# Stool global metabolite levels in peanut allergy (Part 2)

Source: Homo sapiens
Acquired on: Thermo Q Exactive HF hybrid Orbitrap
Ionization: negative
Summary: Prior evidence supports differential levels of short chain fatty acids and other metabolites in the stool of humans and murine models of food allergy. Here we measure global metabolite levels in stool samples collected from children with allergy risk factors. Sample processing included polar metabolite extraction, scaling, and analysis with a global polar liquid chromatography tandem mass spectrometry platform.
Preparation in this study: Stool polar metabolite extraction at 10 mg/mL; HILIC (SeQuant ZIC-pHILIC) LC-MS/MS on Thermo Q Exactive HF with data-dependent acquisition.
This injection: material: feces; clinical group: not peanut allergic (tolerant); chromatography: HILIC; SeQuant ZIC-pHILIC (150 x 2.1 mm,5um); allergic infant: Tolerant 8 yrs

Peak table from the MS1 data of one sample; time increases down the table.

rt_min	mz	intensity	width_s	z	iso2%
2.00	228.932	2.5e5	142	-	-
2.00	334.896	9.5e4	150	-	-
2.00	169.098	5.7e4	111	-	-
2.15	109.040	5.0e4	12	-	-
2.18	90.970	6.6e4	101	-	-
2.22	74.990	6.3e4	151	-	-
2.24	172.957	4.5e4	125	-	-
2.31	184.967	1.3e5	130	-	-
2.35	294.903	1.4e5	141	-	-
2.42	103.998	5.2e4	118	-	-
2.44	80.964	4.5e4	20	-	-
2.55	109.040	4.7e4	33	-	-
2.67	80.011	7.1e4	50	-	-
2.69	465.304	3.4e5	13	1	-
2.77	278.225	4.9e4	18	-	-
2.79	339.200	2.6e5	13	1	-
2.79	321.174	1.1e5	15	-	-
2.79	303.109	1.0e5	20	2	-
2.79	537.325	9.6e4	15	-	-
2.79	309.145	7.9e4	16	2	-
2.79	265.148	7.0e4	12	-	-
2.79	294.130	5.8e4	9	-	-
2.79	277.648	4.8e4	12	-	-
2.79	556.340	4.8e4	12	-	-
2.79	183.011	4.7e4	8	-	-
2.79	310.135	4.6e4	16	-	-
2.79	331.623	4.6e4	5	-	-
2.81	293.634	1.7e5	12	2	-
2.81	483.242	1.4e5	13	-	-
2.81	343.155	1.3e5	13	-	-
2.81	309.135	1.2e5	15	2	-
2.81	317.143	1.1e5	24	2	-
2.81	283.137	9.6e4	17	-	-
2.81	266.109	9.5e4	12	2	-
2.81	387.220	9.1e4	17	-	-
2.81	497.293	8.1e4	13	-	-
2.81	541.320	7.3e4	16	-	-
2.81	295.112	6.0e4	12	-	-
2.81	260.143	5.8e4	4	-	-
2.81	96.969	5.7e4	10	-	-
2.81	315.117	5.5e4	12	-	-
2.84	513.289	2.9e5	15	-	-
2.84	279.316	1.7e5	17	-	-
2.84	248.143	1.2e5	19	-	-
2.84	345.207	1.2e5	15	-	-
2.84	316.125	9.7e4	15	-	-
2.84	499.310	7.9e4	15	-	-
2.84	235.135	7.8e4	14	-	-
2.84	325.140	7.6e4	14	-	-
2.84	309.153	6.7e4	14	-	-
2.84	497.257	6.7e4	17	-	-
2.84	269.249	5.7e4	12	-	-
2.84	270.138	4.9e4	10	-	-
2.84	259.135	4.8e4	10	-	-
2.84	93.018	4.7e4	11	-	-
2.84	339.137	4.6e4	10	-	-
2.87	535.310	3.3e5	19	1	-
2.87	367.158	2.9e5	14	1	-
2.87	309.117	2.6e5	14	2	-
2.87	244.176	1.2e5	21	2	-
2.87	567.300	1.2e5	41	-	-
2.87	555.336	1.0e5	19	-	-
2.87	523.309	9.3e4	17	1	-
2.87	549.345	9.0e4	15	-	-
2.87	495.278	8.8e4	19	-	-
2.87	374.244	8.0e4	12	-	-
2.87	303.225	7.7e4	14	-	-
2.87	555.300	7.7e4	13	-	-
2.87	281.164	7.6e4	13	-	-
2.87	411.185	7.0e4	15	-	-
2.87	331.122	6.5e4	20	-	-
2.87	296.119	6.3e4	12	-	-
2.87	268.205	5.9e4	12	-	-
2.87	323.168	5.1e4	12	-	-
2.87	280.204	5.1e4	8	-	-
2.87	553.283	4.8e4	8	-	-
2.91	293.212	3.2e5	17	1	-
2.91	293.140	2.3e5	38	-	-
2.91	277.146	2.1e5	19	-	-
2.91	507.369	1.7e5	17	-	-
2.91	302.127	1.5e5	13	2	-
2.91	553.320	1.4e5	22	1	-
2.91	323.124	1.2e5	26	2	-
2.91	299.166	1.0e5	12	-	-
2.91	385.204	1.0e5	15	-	-
2.91	234.128	1.0e5	20	-	-
2.91	539.305	9.5e4	19	-	-
2.91	537.289	9.0e4	17	-	-
2.91	268.149	8.9e4	15	-	-
2.91	397.205	8.8e4	15	-	-
2.91	322.116	7.9e4	13	-	-
2.91	289.210	7.6e4	21	-	-
2.91	371.190	6.7e4	12	-	-
2.91	545.314	6.6e4	19	-	-
2.91	251.202	6.3e4	14	-	-
2.91	549.290	6.0e4	15	-	-
2.91	325.642	6.0e4	10	-	-
2.93	269.212	2.9e5	14	-	-
2.93	267.197	2.7e5	19	2	-
2.93	254.189	1.5e5	19	2	-
2.93	279.319	1.4e5	17	-	-
2.93	547.329	1.4e5	14	-	-
2.93	231.168	9.4e4	18	-	-
2.93	461.327	9.3e4	26	-	-
2.93	223.170	9.0e4	9	-	-
2.93	571.331	8.5e4	24	-	-
2.93	267.233	6.9e4	7	-	-
2.93	507.332	6.3e4	16	-	-
2.93	274.106	5.9e4	12	-	-
2.93	303.233	5.3e4	12	-	-
2.93	239.201	4.6e4	14	-	-
2.96	266.143	2.4e5	16	2	-
2.96	361.202	2.3e5	16	1	-
2.96	293.176	2.1e5	13	-	-
2.96	246.128	2.0e5	16	2	-
2.96	369.174	1.9e5	14	-	-
2.96	324.132	1.8e5	15	-	-
2.96	276.202	1.7e5	22	-	-
2.96	309.629	1.7e5	24	-	-
2.96	479.247	1.4e5	14	-	-
2.96	289.181	1.4e5	13	-	-
2.96	285.244	1.4e5	9	-	-
2.96	277.164	1.3e5	17	-	-
2.96	569.316	1.1e5	20	-	-
2.96	527.268	1.1e5	17	-	-
2.96	387.275	9.9e4	18	-	-
2.96	399.221	9.7e4	12	-	-
2.96	299.351	9.2e4	14	-	-
2.96	254.623	9.1e4	14	-	-
2.96	321.243	8.1e4	14	-	-
2.96	247.170	8.0e4	13	-	-
2.96	419.281	7.5e4	27	-	-
2.96	533.384	7.5e4	16	-	-
2.96	585.310	7.3e4	12	-	-
2.96	199.119	7.3e4	11	-	-
2.96	391.179	6.5e4	19	-	-
2.96	311.725	5.6e4	16	-	-
2.99	479.338	3.4e5	20	1	-
2.99	309.207	3.0e5	20	-	-
2.99	197.154	2.9e5	14	-	-
2.99	251.165	2.8e5	27	2	-
2.99	265.181	2.3e5	20	2	-
2.99	214.112	2.0e5	20	-	-
2.99	284.154	1.9e5	29	2	-
2.99	217.152	1.9e5	20	2	-
2.99	529.284	1.7e5	13	-	-
2.99	333.207	1.7e5	14	-	-
2.99	316.117	1.7e5	18	2	-
2.99	505.353	1.7e5	27	1	-
2.99	481.353	1.2e5	16	1	-
2.99	481.263	1.2e5	16	-	-
2.99	347.223	1.2e5	18	-	-
2.99	331.192	1.1e5	24	-	-
2.99	292.152	1.1e5	27	-	-
2.99	218.160	1.1e5	22	-	-
2.99	249.115	1.1e5	14	-	-
2.99	551.395	1.0e5	24	-	-
2.99	268.131	1.0e5	18	-	-
2.99	265.108	1.0e5	18	-	-
2.99	233.085	9.9e4	16	-	-
2.99	317.132	9.4e4	17	-	-
2.99	243.168	8.7e4	18	-	-
2.99	549.379	8.4e4	16	-	-
2.99	276.139	7.4e4	18	-	-
2.99	302.217	7.2e4	24	-	-
2.99	235.170	6.7e4	174	-	-
2.99	587.325	6.5e4	9	-	-
2.99	297.338	6.2e4	9	-	-
2.99	508.373	5.5e4	12	-	-
2.99	459.311	5.1e4	17	-	-
3.02	266.189	3.1e5	21	2	-
3.02	230.160	2.9e5	20	2	-
3.02	455.247	2.5e5	14	1	-
3.02	345.101	2.5e5	13	-	-
3.02	229.152	2.0e5	20	-	-
3.02	216.144	1.8e5	27	-	-
3.02	453.322	1.6e5	27	-	-
3.02	239.085	1.6e5	18	-	-
3.02	144.975	1.6e5	12	-	-
3.02	241.181	1.4e5	18	-	-
3.02	225.104	1.4e5	13	-	-
3.02	243.196	1.3e5	14	-	-
3.02	433.296	1.3e5	25	-	-
3.02	413.124	1.3e5	20	-	-
3.02	319.220	1.2e5	13	-	-
3.02	511.273	1.1e5	20	-	-
3.02	288.202	1.0e5	20	-	-
3.02	201.104	1.0e5	9	-	-
3.02	337.238	9.8e4	13	-	-
3.02	671.293	9.6e4	12	-	-
3.02	313.213	9.1e4	11	-	-
3.02	409.296	9.1e4	11	-	-
3.02	475.306	9.1e4	37	-	-
3.02	307.192	9.0e4	16	-	-
3.02	319.191	8.8e4	16	-	-
3.02	285.207	8.4e4	11	-	-
3.02	188.096	8.1e4	14	-	-
3.02	205.152	8.0e4	13	-	-
3.02	246.173	7.8e4	14	-	-
3.02	318.212	7.7e4	20	-	-
3.02	264.173	7.5e4	16	-	-
3.02	385.260	7.3e4	16	-	-
3.02	393.196	7.1e4	9	-	-
3.02	509.258	6.0e4	16	-	-
3.05	429.195	3.3e5	16	1	-
3.05	203.136	3.1e5	22	2	-
3.05	531.299	2.6e5	18	1	-
3.05	523.364	2.6e5	24	1	-
3.05	415.216	2.5e5	16	-	-
3.05	228.118	2.4e5	11	-	-
3.05	477.322	2.3e5	27	1	-
3.05	227.165	2.3e5	18	-	-
3.05	451.306	2.2e5	38	-	-
3.05	204.144	2.2e5	18	-	-
3.05	226.659	2.2e5	22	-	-
3.05	276.157	2.0e5	23	2	-
3.05	273.178	1.8e5	27	2	-
3.05	255.631	1.7e5	18	-	-
3.05	222.144	1.4e5	16	-	-
3.05	306.585	1.3e5	20	-	-
3.05	323.125	1.2e5	13	-	-
3.05	207.104	1.2e5	14	-	-
3.05	194.096	1.2e5	14	-	-
3.05	232.077	1.2e5	20	-	-
3.05	383.153	1.1e5	13	-	-
3.05	881.396	1.1e5	23	-	-
3.05	249.178	1.1e5	18	-	-
3.05	445.296	1.0e5	18	-	-
3.05	285.162	1.0e5	25	-	-
3.05	210.144	9.9e4	18	-	-
3.05	427.180	9.7e4	20	-	-
3.05	307.155	9.3e4	14	-	-
3.05	401.200	9.3e4	29	-	-
3.05	275.139	9.0e4	12	-	-
3.05	390.240	8.5e4	13	-	-
3.05	297.207	8.4e4	20	-	-
3.05	345.211	8.2e4	9	-	-
3.05	467.247	8.1e4	11	-	-
3.05	197.073	7.9e4	11	-	-
3.05	276.703	7.7e4	19	-	-
3.05	435.311	7.0e4	16	-	-
3.05	223.152	6.8e4	16	-	-
3.05	263.165	6.7e4	9	-	-
3.05	431.316	5.9e4	16	-	-
3.05	227.182	5.7e4	9	-	-
3.05	357.265	5.2e4	13	-	-
3.08	247.117	3.1e5	20	2	-
3.08	169.123	3.0e5	12	-	-
3.08	213.086	2.7e5	12	-	-
3.08	289.075	1.5e5	11	-	-
3.08	215.165	1.4e5	18	-	-
3.11	282.184	1.9e5	35	2	-
3.11	443.174	1.2e5	15	-	-
3.11	373.129	1.1e5	15	-	-
3.11	256.131	1.1e5	14	-	-
3.11	320.228	1.1e5	27	-	-
3.11	232.157	1.0e5	25	-	-
3.11	503.338	8.7e4	29	-	-
3.11	180.089	8.6e4	14	-	-
3.14	259.162	2.4e5	41	-	-
3.14	321.207	2.2e5	18	-	-
3.14	376.224	1.3e5	11	-	-
3.14	298.145	1.3e5	20	-	-
3.14	283.693	9.9e4	31	-	-
3.14	232.614	9.3e4	16	-	-
3.14	197.136	8.5e4	17	-	-
3.14	215.102	8.2e4	26	-	-
3.14	216.109	7.0e4	23	-	-
3.17	291.160	2.1e5	25	-	-
3.17	224.643	2.0e5	28	-	-
3.17	268.141	1.7e5	31	-	-
3.17	165.040	1.5e5	11	-	-
3.17	420.230	1.3e5	13	-	-
3.17	356.255	1.2e5	20	-	-
3.17	335.186	1.1e5	28	-	-
3.17	219.149	9.8e4	25	-	-
3.17	375.159	7.7e4	13	-	-
3.17	498.290	7.6e4	9	-	-
3.17	255.150	7.1e4	9	-	-
3.20	187.088	3.1e5	21	-	-
3.20	589.303	2.8e5	18	-	-
3.20	262.123	2.4e5	30	-	-
3.20	256.141	2.3e5	23	-	-
3.20	261.115	2.1e5	15	-	-
3.20	389.408	1.9e5	13	-	-
3.20	214.102	1.7e5	13	-	-
3.20	249.133	1.6e5	13	-	-
3.20	223.181	1.5e5	11	-	-
3.20	248.129	1.4e5	15	-	-
3.20	433.332	1.4e5	22	-	-
3.20	178.083	1.3e5	7	-	-
3.20	209.136	1.2e5	20	-	-
3.20	292.197	1.2e5	16	-	-
3.20	525.379	1.0e5	22	-	-
3.20	250.157	9.7e4	20	-	-
3.20	243.115	9.6e4	22	-	-
3.20	287.223	8.7e4	16	-	-
3.20	421.296	8.4e4	18	-	-
3.20	447.275	7.8e4	31	-	-
3.20	272.171	7.3e4	18	-	-
3.20	191.136	6.8e4	22	-	-
3.23	283.191	3.0e5	32	-	-
3.23	305.119	2.9e5	19	-	-
3.23	165.978	2.6e5	13	-	-
3.23	285.182	1.6e5	15	-	-
3.23	379.249	1.2e5	24	-	-
3.23	263.632	1.0e5	19	-	-
3.23	293.642	9.3e4	30	-	-
3.23	185.111	9.1e4	7	-	-
3.23	259.192	8.4e4	11	-	-
3.23	244.139	8.3e4	28	-	-
3.23	195.120	8.0e4	13	-	-
3.23	271.128	6.4e4	10	-	-
3.23	311.140	6.2e4	11	-	-
3.27	355.249	2.3e5	17	-	-
3.27	501.187	2.3e5	15	-	-
3.27	177.120	2.2e5	15	-	-
3.27	190.128	2.0e5	28	-	-
3.27	537.343	2.0e5	41	-	-
3.27	521.348	1.9e5	30	1	-
3.27	389.130	1.8e5	13	-	-
3.27	551.305	1.8e5	39	-	-
3.27	284.199	1.4e5	24	-	-
3.27	196.128	1.3e5	29	-	-
3.27	431.210	1.3e5	19	-	-
3.27	375.184	1.2e5	26	-	-
3.27	377.197	1.1e5	18	-	-
3.27	234.173	1.1e5	13	-	-
3.27	535.328	9.5e4	23	-	-
3.29	212.096	2.8e5	15	-	-
3.29	497.348	2.6e5	17	-	-
3.29	335.197	2.2e5	11	-	-
3.29	399.184	2.1e5	17	-	-
3.29	496.336	2.1e5	14	-	-
3.29	220.075	2.0e5	21	-	-
3.29	277.145	1.9e5	17	-	-
3.29	319.202	1.9e5	12	-	-
3.29	245.648	1.4e5	31	-	-
3.29	276.128	1.3e5	17	-	-
3.29	441.203	1.3e5	13	-	-
3.29	367.213	1.3e5	17	-	-
3.29	208.097	1.3e5	17	-	-
3.29	161.060	1.2e5	8	-	-
3.29	781.561	1.1e5	10	-	-
3.29	230.142	1.0e5	12	-	-
3.29	206.096	9.6e4	24	-	-
3.29	256.122	9.3e4	35	-	-
3.29	349.202	9.1e4	32	-	-
3.29	555.354	8.1e4	21	-	-
3.29	114.935	7.6e4	31	-	-
3.33	223.133	2.7e5	36	-	-
3.33	84.008	1.9e5	18	-	-
3.33	290.181	1.6e5	17	-	-
3.33	254.654	1.6e5	10	-	-
3.33	214.107	1.3e5	13	-	-
3.33	831.478	1.2e5	8	-	-
3.33	479.302	1.1e5	17	-	-
3.33	234.176	1.1e5	10	-	-
3.33	254.170	9.7e4	13	-	-
3.33	235.664	8.6e4	15	-	-
3.36	409.176	2.9e5	15	-	-
3.36	463.306	2.4e5	25	-	-
3.36	264.138	2.2e5	32	-	-
3.36	231.149	2.2e5	33	-	-
3.36	341.197	2.2e5	29	-	-
3.36	296.071	1.9e5	11	-	-
3.36	256.669	1.7e5	15	-	-
3.36	303.139	1.7e5	8	-	-
3.36	315.135	1.4e5	10	-	-
3.36	240.109	1.4e5	28	-	-
3.36	466.325	1.1e5	15	-	-
3.36	195.086	9.3e4	37	-	-
3.39	215.136	3.4e5	10	-	-
3.39	448.306	3.3e5	13	-	-
3.39	189.120	3.2e5	15	-	-
3.39	271.167	2.9e5	11	-	-
3.39	270.184	2.7e5	25	-	-
3.39	187.070	2.5e5	10	-	-
3.39	539.359	2.4e5	32	-	-
3.39	461.291	2.4e5	17	-	-
3.39	449.291	2.3e5	30	-	-
3.39	375.149	2.2e5	10	-	-
3.39	247.083	2.1e5	12	-	-
3.39	281.176	1.8e5	30	-	-
3.39	282.120	1.8e5	12	-	-
3.39	285.207	1.5e5	6	-	-
3.39	258.155	1.5e5	17	-	-
3.39	381.265	1.5e5	28	-	-
3.39	232.094	1.4e5	13	-	-
3.39	278.181	1.4e5	19	-	-
3.39	257.082	1.3e5	17	-	-
3.43	93.034	3.3e5	15	-	-
3.43	501.322	3.2e5	14	-	-
3.43	401.254	3.1e5	10	-	-
3.43	186.080	3.1e5	14	-	-
3.43	194.988	2.8e5	8	-	-
3.43	240.074	2.8e5	21	-	-
3.43	297.262	2.8e5	10	-	-
3.43	278.140	2.8e5	10	-	-
3.43	438.286	2.6e5	10	-	-
